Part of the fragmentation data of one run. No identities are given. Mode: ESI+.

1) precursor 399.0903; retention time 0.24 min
other peaks (0-25%): [100.0754 101.0610 110.0694 130.0866 150.0761 162.0991 164.9262 177.0590 181.0526 185.0305 194.1172 199.0628 243.1693 263.0704 277.0923 279.0423 301.0871 319.0975 365.0935 383.1045 397.1339]
main peaks (25-100%): [118.0855 399.0891]

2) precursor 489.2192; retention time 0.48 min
other peaks (0-25%): [128.0667 132.0663 133.0713 141.0679 166.0546 182.0791 196.0822 224.0740 294.1464 322.1412 323.1381]
main peaks (25-100%): [195.0771 223.0723]

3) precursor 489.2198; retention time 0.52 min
other peaks (0-25%): [72.0817 120.0450 120.0816 128.0691 132.0663 146.0612 161.0656 196.0792 224.0732 294.1442 322.1421 323.1500 391.0916]
main peaks (25-100%): [195.0770 223.0724]

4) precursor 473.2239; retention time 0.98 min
other peaks (0-25%): [116.0704 156.0737 161.0700 196.0787 213.0909 224.0731 232.1478 294.1480 295.1548 322.1400 323.1467]
main peaks (25-100%): [195.0761 223.0712]

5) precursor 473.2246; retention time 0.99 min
other peaks (0-25%): [70.0666 116.0698 149.0689 173.0943 196.0829 213.0917 224.0725 294.1454 322.1389]
main peaks (25-100%): [195.0769 223.0722]

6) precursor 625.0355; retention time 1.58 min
other peaks (0-25%): [393.9703 475.9929 477.9886 540.0067 558.0147 623.0322]
main peaks (25-100%): [622.0284]

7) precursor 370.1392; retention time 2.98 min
other peaks (0-25%): [79.0554 91.0578 102.0552 110.0742 116.0699 119.0503 122.0341 123.0423 124.0512 131.0492 133.0292 135.1081 136.1113 138.0640 138.1321 149.0581 150.0316 150.0699 150.1293 152.0830 161.0603 162.0658 163.0734 165.0190 177.0569 180.0276 180.0796 238.1552 257.1527 267.0717 288.1185 299.0544 317.1571 324.0681]
main peaks (25-100%): [137.0598 147.0448]

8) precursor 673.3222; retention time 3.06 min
other peaks (0-25%): [84.0804 86.0951 119.0489 129.1032 132.1011 137.0791 143.0794 159.0788 171.0725 173.0942 185.0971 188.0983 229.0872 295.1639 296.1688 299.1387 307.1518 320.1268 380.6870 416.2051 427.1462 439.2097 474.2218 499.7245 508.2284 508.7314 517.2357 521.1990 521.2330 555.2611 584.7776 622.0366 664.8191 665.3218]
main peaks (25-100%): [136.0762 223.1093]

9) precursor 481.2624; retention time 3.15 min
other peaks (0-25%): [116.0710 129.1025 132.1040 136.0747 153.1114 159.0845 176.0906 223.0701 239.0482 286.1570 300.1445]
main peaks (25-100%): [481.2638]

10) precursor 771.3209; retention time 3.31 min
other peaks (0-25%): [116.0700 136.0612 173.0940 189.0903 215.1403 338.1203 345.1822 456.7270 457.2224 478.1971 485.7394 486.7435 487.2473 510.2201 738.2831]
main peaks (25-100%): [164.0570 486.2424]

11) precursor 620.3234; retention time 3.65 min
other peaks (0-25%): [125.9926 204.9745 269.9357 274.9320 287.9451 289.9426 290.9280 291.9435 309.9540 311.9454 329.9601 331.9567 349.9618 351.9622 352.9420 353.9534 354.9413 373.9685 391.9798 395.9649 411.9816 413.9773 415.9728 455.9859 457.0012 457.9855 475.9931 476.9931 478.9899 494.0078 541.0063 559.0208]
main peaks (25-100%): [393.9702 477.9900 540.0064 558.0165]

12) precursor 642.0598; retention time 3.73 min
other peaks (0-25%): [116.0695 129.1020 136.0766 173.0917 340.9969 359.0104 493.0757 503.0645 511.0815 522.0809 523.0734 541.0961 557.0935 558.0986 602.0333]
main peaks (25-100%): [521.0762 539.0855 540.0884]

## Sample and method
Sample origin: Acinonyx jubatus
MS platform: maXis
Preparation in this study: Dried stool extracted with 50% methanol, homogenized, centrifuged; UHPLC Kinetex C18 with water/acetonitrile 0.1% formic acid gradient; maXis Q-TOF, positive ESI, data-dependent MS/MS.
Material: feces
Treatment: Special Beef diet
Health: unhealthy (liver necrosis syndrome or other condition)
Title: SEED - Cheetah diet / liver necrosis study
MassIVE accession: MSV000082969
